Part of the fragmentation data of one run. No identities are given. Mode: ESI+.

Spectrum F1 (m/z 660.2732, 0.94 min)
Low [0-10%]: m/z 210.1168	264.1422
Mid [10-50%]: m/z 97.0290	115.0401	200.1301	218.1395	228.1223	247.1384	378.1749
High [50-100%]: m/z 246.1332

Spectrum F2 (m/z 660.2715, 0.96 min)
Low [0-10%]: m/z 133.0499	211.0599
Mid [10-50%]: m/z 97.0277	200.1306	218.1383	228.1229	247.1374	264.1429	378.1749
High [50-100%]: m/z 246.1337

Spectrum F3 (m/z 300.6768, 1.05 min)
Low [0-10%]: m/z 112.0856	129.1008	166.0705	190.0910	199.1533
Mid [10-50%]: m/z 86.0611	86.0974	143.1176	239.1489
High [50-100%]: m/z 189.0869

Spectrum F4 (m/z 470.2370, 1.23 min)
High [50-100%]: m/z 86.0598	90.0538	129.0998	147.0770	152.0569	155.0822	187.1090	197.1057	361.6787	455.2339

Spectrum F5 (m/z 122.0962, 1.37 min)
Low [0-10%]: m/z 78.9842	91.0531	100.9426
Mid [10-50%]: m/z 77.0389	79.0542	95.0508	105.0452	106.0721
High [50-100%]: m/z 103.0534	105.0695

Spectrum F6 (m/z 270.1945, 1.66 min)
Mid [10-50%]: m/z 84.0457	98.0596	110.0735	130.0502	166.1251	175.1234	183.1500	184.1479	270.1915
High [50-100%]: m/z 211.1430

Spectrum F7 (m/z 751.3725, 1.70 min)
Mid [10-50%]: m/z 283.1020	301.1871	302.1877	349.1650	353.7212	363.0915	380.1586	451.1918	526.2990
High [50-100%]: m/z 751.3703

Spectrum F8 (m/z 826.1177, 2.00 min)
Low [0-10%]: m/z 133.0539	159.0945	189.0749	280.1208	540.0203	623.0254	624.0352
Mid [10-50%]: m/z 188.0709	205.0967
High [50-100%]: m/z 622.0281

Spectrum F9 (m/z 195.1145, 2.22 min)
Low [0-10%]: m/z 84.0793	98.0953	108.0530	133.0775	136.0419	157.0255
Mid [10-50%]: m/z 98.0598	195.1167
High [50-100%]: m/z 107.0503	135.0441

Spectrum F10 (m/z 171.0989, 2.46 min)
Low [0-10%]: m/z 90.9029	90.9781	95.0579	106.9813	120.0242	125.0681	146.0566
Mid [10-50%]: m/z 93.0459	115.0553
High [50-100%]: m/z 169.0767

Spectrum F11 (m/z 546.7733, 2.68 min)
Low [0-10%]: m/z 104.0533	211.1452
Mid [10-50%]: m/z 129.1027	146.0582	159.0902	183.1496	189.0796	205.0975	415.2351
High [50-100%]: m/z 188.0708

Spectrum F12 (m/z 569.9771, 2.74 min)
Mid [10-50%]: m/z 84.0455	169.0991	183.1462	213.1626	217.1337	227.1059	266.1174	326.1690
High [50-100%]: m/z 120.0810	219.1492

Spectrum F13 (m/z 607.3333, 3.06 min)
Low [0-10%]: m/z 376.2178
Mid [10-50%]: m/z 120.0824	136.0745	185.1667	213.0855	231.1159	337.2294	365.2178	594.3278
High [50-100%]: m/z 230.1129

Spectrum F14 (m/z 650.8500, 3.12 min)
Mid [10-50%]: m/z 173.1286	201.1240	213.0876	231.1149	300.1917	337.2243	365.2192	594.3252	609.3344
High [50-100%]: m/z 230.1135

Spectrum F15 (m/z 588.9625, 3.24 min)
Mid [10-50%]: m/z 86.0960	136.0751	201.1235	227.1028	244.1293	300.1897	459.7147	529.2556	529.7579
High [50-100%]: m/z 173.1293

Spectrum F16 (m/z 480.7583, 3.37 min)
Mid [10-50%]: m/z 86.0966	91.0556	147.0447	169.1332	181.1009	209.0910	258.0756	292.1310	421.1730
High [50-100%]: m/z 136.0756

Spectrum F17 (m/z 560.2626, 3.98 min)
Low [0-10%]: m/z 195.0609	275.3325	406.4740	409.1859	506.2324	524.2541	552.2401	554.2748	558.2485
High [50-100%]: m/z 560.2642

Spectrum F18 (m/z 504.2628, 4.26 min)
Low [0-10%]: m/z 200.9000	308.1885	312.9095	392.9947	398.1767	422.2368	429.2504	468.2318
Mid [10-50%]: m/z 486.2565
High [50-100%]: m/z 504.2632

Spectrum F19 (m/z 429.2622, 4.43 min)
Low [0-10%]: m/z 129.1027	130.0620	172.9537	175.9840	204.9377	271.0817	296.8954	338.8900	354.2496
High [50-100%]: m/z 429.2567

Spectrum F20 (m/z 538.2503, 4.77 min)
Low [0-10%]: m/z 200.9545	262.9208	290.9016	342.1452	424.8317	447.9891	469.1992	503.1752
Mid [10-50%]: m/z 502.2358
High [50-100%]: m/z 538.2472

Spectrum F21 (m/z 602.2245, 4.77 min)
Mid [10-50%]: m/z 175.0437	262.9240	286.9314	521.2658	539.2689	545.2734	546.2631	560.2351	578.2576
High [50-100%]: m/z 544.2709

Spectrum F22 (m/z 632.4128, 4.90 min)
Low [0-10%]: m/z 357.2668	374.2753	432.2774	466.2552
Mid [10-50%]: m/z 356.2644	373.2740	431.2787	447.2457	465.2520
High [50-100%]: m/z 355.2632

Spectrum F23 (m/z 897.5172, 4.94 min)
Low [0-10%]: m/z 400.2165	432.2775	454.2728	455.2544
Mid [10-50%]: m/z 431.2727	453.2602	490.2415	491.2321	492.2398
High [50-100%]: m/z 489.2354

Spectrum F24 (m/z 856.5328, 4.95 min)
Mid [10-50%]: m/z 86.0963	431.2807	432.3127	447.2421	448.2566	453.2539	498.2893	521.2550
High [50-100%]: m/z 465.2532	856.5377

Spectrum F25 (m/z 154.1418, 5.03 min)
Mid [10-50%]: m/z 111.0916
High [50-100%]: m/z 105.0713	113.9656	136.9294

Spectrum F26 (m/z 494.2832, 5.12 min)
Mid [10-50%]: m/z 80.9494	235.0643	337.0728	338.8120	350.8737	377.8910	402.8715	447.1588	476.2449
High [50-100%]: m/z 494.2863

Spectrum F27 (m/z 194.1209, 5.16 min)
Low [0-10%]: m/z 79.0526	105.0473	140.9337	149.9681	154.9419	155.9690	188.9289	194.1203
Mid [10-50%]: m/z 107.0512
High [50-100%]: m/z 135.0439

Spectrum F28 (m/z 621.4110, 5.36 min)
Mid [10-50%]: m/z 391.9725	393.9649	413.9790	455.9839	475.9934	477.9864	541.0078	558.0165	621.4169
High [50-100%]: m/z 540.0075

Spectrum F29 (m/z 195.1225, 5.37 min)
Low [0-10%]: m/z 108.0544	135.0190	186.9352
Mid [10-50%]: m/z 79.0556	111.0113	118.9662	136.9320	179.0746
High [50-100%]: m/z 107.0485	135.0422

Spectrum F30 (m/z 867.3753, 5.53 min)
Low [0-10%]: m/z 129.1037	219.1496	378.7310	421.9585	437.2001	453.2248	621.8370
Mid [10-50%]: m/z 454.1718	455.1689
High [50-100%]: m/z 453.1667

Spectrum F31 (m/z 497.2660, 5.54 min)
Low [0-10%]: m/z 84.0640	220.9375	230.9198	242.8537	277.1135	308.0144
Mid [10-50%]: m/z 83.0608	158.9619	438.2043
High [50-100%]: m/z 437.1944

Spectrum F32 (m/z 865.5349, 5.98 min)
Low [0-10%]: m/z 82.9461	341.9426	438.2639	476.2408	823.5681
Mid [10-50%]: m/z 80.9477	437.2650	474.2460	475.2362
High [50-100%]: m/z 473.2397

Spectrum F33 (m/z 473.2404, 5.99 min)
Mid [10-50%]: m/z 82.9476	99.9851	413.2371	416.2744	431.2492	433.2995	471.2741
High [50-100%]: m/z 80.9472	415.2861	437.2651

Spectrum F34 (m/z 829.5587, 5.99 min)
Low [0-10%]: m/z 415.2824	416.2757	438.2009	455.2658	757.5156	829.5486
Mid [10-50%]: m/z 184.0745	437.2017	438.2683
High [50-100%]: m/z 437.2625

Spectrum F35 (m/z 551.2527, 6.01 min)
Low [0-10%]: m/z 134.0193	157.0891	158.9653	478.2944	495.2367
Mid [10-50%]: m/z 415.2769	438.2626	439.2707	505.2447
High [50-100%]: m/z 437.2612

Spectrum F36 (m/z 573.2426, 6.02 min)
Low [0-10%]: m/z 171.9739	237.1068	506.2560	530.1970	570.2430
Mid [10-50%]: m/z 184.8867	415.2785	438.2614	449.2541
High [50-100%]: m/z 437.2611

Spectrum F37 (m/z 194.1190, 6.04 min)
Low [0-10%]: m/z 98.0528	136.0457	146.9567	150.0730	161.1340	181.0993	194.1179
Mid [10-50%]: m/z 108.0500
High [50-100%]: m/z 107.0486	135.0420

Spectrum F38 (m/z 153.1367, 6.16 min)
Low [0-10%]: m/z 90.9482	109.0661	125.9046	134.0988
Mid [10-50%]: m/z 84.9597	98.0823	124.0897	125.1095
High [50-100%]: m/z 153.1370

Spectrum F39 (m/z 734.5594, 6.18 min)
Low [0-10%]: m/z 98.9829	128.9553	185.8973	264.2053	265.2559	313.1845	386.8515
Mid [10-50%]: m/z 185.0775	200.9538
High [50-100%]: m/z 184.0733

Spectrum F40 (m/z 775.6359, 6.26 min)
Low [0-10%]: m/z 210.0464	232.9534	312.9812	406.8624	510.8245	772.5121
Mid [10-50%]: m/z 226.9507	264.2699	463.9034
High [50-100%]: m/z 184.0739

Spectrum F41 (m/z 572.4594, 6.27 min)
High [50-100%]: m/z 121.1034	128.9514	142.9379	157.0901	179.1375	186.0729	294.1244	469.1006	532.9854	568.9662

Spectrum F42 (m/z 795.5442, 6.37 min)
Mid [10-50%]: m/z 80.9453	139.0727	158.9652	184.0390	184.0721	341.2531	383.2210	504.8727	538.3554
High [50-100%]: m/z 795.5441

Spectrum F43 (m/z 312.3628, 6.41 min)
Low [0-10%]: m/z 85.1042	128.0571	163.1109	184.8851	207.0797	268.0771	277.8752	310.3111
Mid [10-50%]: m/z 102.0938
High [50-100%]: m/z 312.3604

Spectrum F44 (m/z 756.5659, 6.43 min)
Mid [10-50%]: m/z 146.9816	226.9494	264.2757	419.1857	420.1899	551.5084	570.5208	571.5217	573.4853
High [50-100%]: m/z 184.0732

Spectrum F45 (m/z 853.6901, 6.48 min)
Mid [10-50%]: m/z 184.0780	366.1557	378.9146	671.6061	782.9974	792.5967	795.5998	851.6533
High [50-100%]: m/z 670.6113	794.6058

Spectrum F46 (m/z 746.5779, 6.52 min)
Low [0-10%]: m/z 97.0993	544.7578
Mid [10-50%]: m/z 138.0547	200.9554	205.0916	264.2676	605.5522	606.5481	726.5916
High [50-100%]: m/z 184.0728

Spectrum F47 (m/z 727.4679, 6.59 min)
Mid [10-50%]: m/z 166.0838	200.9536	264.1580	320.8661	542.4877	543.4853	666.4742	667.4802
High [50-100%]: m/z 184.0737	727.4587

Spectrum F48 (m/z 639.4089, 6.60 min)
Low [0-10%]: m/z 287.9122	302.1777	304.1581	335.1609	344.7873	453.1185	617.7278	619.2540
Mid [10-50%]: m/z 200.9559
High [50-100%]: m/z 639.4089

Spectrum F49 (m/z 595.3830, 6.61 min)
Low [0-10%]: m/z 121.0263	216.9398	227.0687	243.2077	259.1270	348.9079	434.8655
Mid [10-50%]: m/z 252.8795	576.2100
High [50-100%]: m/z 595.3818

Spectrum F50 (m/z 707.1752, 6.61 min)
Low [0-10%]: m/z 86.0950	98.9871	167.0467	226.9561	382.8004	673.4758	704.6024
Mid [10-50%]: m/z 185.0773	707.1755
High [50-100%]: m/z 184.0725

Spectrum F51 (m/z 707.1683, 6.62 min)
Low [0-10%]: m/z 124.9990	185.0769	186.0791	200.9514	226.9519	228.9547	437.2435	504.8796
Mid [10-50%]: m/z 707.1698
High [50-100%]: m/z 184.0736

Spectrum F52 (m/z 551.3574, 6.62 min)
Low [0-10%]: m/z 96.0795	334.1850
Mid [10-50%]: m/z 82.0644	140.1444	216.9357	265.2642	282.2805	415.0132
High [50-100%]: m/z 264.2674	551.3566

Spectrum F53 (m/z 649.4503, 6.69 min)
Low [0-10%]: m/z 197.0478	249.1657	252.2732	265.2657	282.2810	322.2316	343.2225	632.6334
Mid [10-50%]: m/z 649.4532
High [50-100%]: m/z 264.2686

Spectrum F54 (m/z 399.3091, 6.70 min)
Mid [10-50%]: m/z 109.0882	123.0837	153.0905	156.9849	161.0913	175.0795	184.0697	287.1342	341.2070
High [50-100%]: m/z 399.3055

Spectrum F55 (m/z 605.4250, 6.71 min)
Low [0-10%]: m/z 80.9461	109.1056	128.9504	132.9865	325.2134	584.3533	602.7407
Mid [10-50%]: m/z 200.9505	336.9250
High [50-100%]: m/z 605.4199

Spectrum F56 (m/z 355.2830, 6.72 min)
Low [0-10%]: m/z 86.0986	88.0768	96.0802	119.0927	146.1107	148.1240	156.9438	264.2661
Mid [10-50%]: m/z 189.1429
High [50-100%]: m/z 355.2808

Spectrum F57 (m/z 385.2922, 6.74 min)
Low [0-10%]: m/z 95.0819	183.1143	236.2321	241.1176	264.2693	297.0252	298.2776	324.3290
Mid [10-50%]: m/z 184.8864
High [50-100%]: m/z 385.2920

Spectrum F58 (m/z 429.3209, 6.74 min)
Low [0-10%]: m/z 148.1279	177.1192	244.8466	339.2541	426.3024
Mid [10-50%]: m/z 159.9683	226.9502
High [50-100%]: m/z 90.9773	158.9639	429.3194

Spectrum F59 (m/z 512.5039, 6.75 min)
Low [0-10%]: m/z 312.2972
Mid [10-50%]: m/z 88.0765	102.0908	228.2287	257.2703	284.2674	311.2928
High [50-100%]: m/z 256.2652	283.2633	512.4998

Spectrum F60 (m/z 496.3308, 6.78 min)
Low [0-10%]: m/z 105.0671	166.0578	238.2180	361.3147
Mid [10-50%]: m/z 83.0587	90.9779	158.9629	195.0966
High [50-100%]: m/z 226.9529	496.3276

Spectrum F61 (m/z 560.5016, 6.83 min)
Low [0-10%]: m/z 128.9511	182.8921	218.0397	226.8729	307.3074	378.9311	385.3247	443.1765	557.3619
High [50-100%]: m/z 560.5019

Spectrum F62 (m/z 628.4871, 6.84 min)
Low [0-10%]: m/z 217.0863	235.1432	279.2426	613.4998	626.4104	626.6631
Mid [10-50%]: m/z 264.2710	561.5071	562.5195
High [50-100%]: m/z 560.5003

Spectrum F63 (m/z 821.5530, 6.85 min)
Low [0-10%]: m/z 125.0005	282.2788	638.5960	639.6027	642.5784	766.5754	767.5758
Mid [10-50%]: m/z 185.0751	821.5544
High [50-100%]: m/z 184.0736

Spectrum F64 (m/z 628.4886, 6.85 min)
Low [0-10%]: m/z 90.9757	226.9517	264.2654	342.2600	625.0429	625.3218	626.4069
Mid [10-50%]: m/z 561.5084	562.5123
High [50-100%]: m/z 560.5022

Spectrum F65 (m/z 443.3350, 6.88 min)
Low [0-10%]: m/z 121.0631	123.0500	177.0185	192.0726	221.2258	377.2411	440.5364
High [50-100%]: m/z 443.3375

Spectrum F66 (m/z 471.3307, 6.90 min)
Low [0-10%]: m/z 89.0615	193.0900	230.2464	240.2282	252.2641	336.1967
Mid [10-50%]: m/z 90.9791	128.9514
High [50-100%]: m/z 200.9518	471.3299

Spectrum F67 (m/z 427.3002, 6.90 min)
Low [0-10%]: m/z 135.0266	153.0897
Mid [10-50%]: m/z 120.0844	158.9638	184.8919	226.9527	301.0748	301.1442
High [50-100%]: m/z 90.9764	427.3040

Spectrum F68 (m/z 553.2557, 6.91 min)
Low [0-10%]: m/z 90.9764	226.9492	264.2693	265.2672	283.2867	298.3454	419.1811	551.6344
Mid [10-50%]: m/z 550.6254
High [50-100%]: m/z 553.2573

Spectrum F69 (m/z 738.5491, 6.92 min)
Low [0-10%]: m/z 86.0957	226.9494	672.6312	673.6218	682.4776	735.4844	735.5737
Mid [10-50%]: m/z 185.0783
High [50-100%]: m/z 184.0729	738.5477

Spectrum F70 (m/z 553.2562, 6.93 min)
Low [0-10%]: m/z 216.9261	285.1321	314.1347	388.1343	418.2402	551.3464
Mid [10-50%]: m/z 264.2678	550.6276	551.6335
High [50-100%]: m/z 553.2549

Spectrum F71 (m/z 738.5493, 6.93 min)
Low [0-10%]: m/z 90.9772	125.0000	558.4850	682.4789	683.4938	735.4711	735.5706
Mid [10-50%]: m/z 185.0766
High [50-100%]: m/z 184.0724	738.5492

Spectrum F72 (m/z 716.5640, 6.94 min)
Low [0-10%]: m/z 310.9260	520.5064	536.4988
Mid [10-50%]: m/z 184.0730	252.2702	265.2729	282.2758	506.4905	518.4964
High [50-100%]: m/z 264.2666

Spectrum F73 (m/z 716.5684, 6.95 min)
Low [0-10%]: m/z 310.9283	506.4900	507.4989	518.4938	536.5026
Mid [10-50%]: m/z 184.0728	252.2687	265.2720	282.2801
High [50-100%]: m/z 264.2691

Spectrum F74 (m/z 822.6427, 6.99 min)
Low [0-10%]: m/z 185.0804	642.5801	698.4809	757.5602
Mid [10-50%]: m/z 86.0951	146.9816	756.5468	766.5713
High [50-100%]: m/z 184.0741	822.6429

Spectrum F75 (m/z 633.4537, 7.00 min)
Low [0-10%]: m/z 161.1365	226.8730	264.2741	265.2786	362.9220	631.5725
Mid [10-50%]: m/z 90.9755	158.9620
High [50-100%]: m/z 226.9505	633.4553

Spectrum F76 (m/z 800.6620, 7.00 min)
Low [0-10%]: m/z 185.0746	252.2681	265.2703	282.2751	603.5911	620.5988	782.6492
Mid [10-50%]: m/z 264.2676	602.5844
High [50-100%]: m/z 184.0733

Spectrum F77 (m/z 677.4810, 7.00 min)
Low [0-10%]: m/z 226.9469	264.2712	378.9090	404.9077	674.6391	675.4288
Mid [10-50%]: m/z 292.2974	336.9259	677.4808
High [50-100%]: m/z 200.9536

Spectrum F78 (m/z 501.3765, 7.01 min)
Low [0-10%]: m/z 83.0600	179.0688	184.8890	217.0766	252.8810	499.3606
Mid [10-50%]: m/z 90.9760	158.9627	226.9517
High [50-100%]: m/z 501.3742

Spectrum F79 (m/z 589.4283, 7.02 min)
Low [0-10%]: m/z 184.8873	197.0747	200.9528	208.1754	226.9536	231.1004	388.9483	587.5558
Mid [10-50%]: m/z 252.8732
High [50-100%]: m/z 589.4280

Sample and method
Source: Cutibacterium acnes
Instrument: maXis
Time: 72 h anaerobic incubation
Strain: Propionibacterium acnes HL036PA1
Material: bacterial culture
Medium: fecal culture medium with bile salts
Extract: methanol
Method: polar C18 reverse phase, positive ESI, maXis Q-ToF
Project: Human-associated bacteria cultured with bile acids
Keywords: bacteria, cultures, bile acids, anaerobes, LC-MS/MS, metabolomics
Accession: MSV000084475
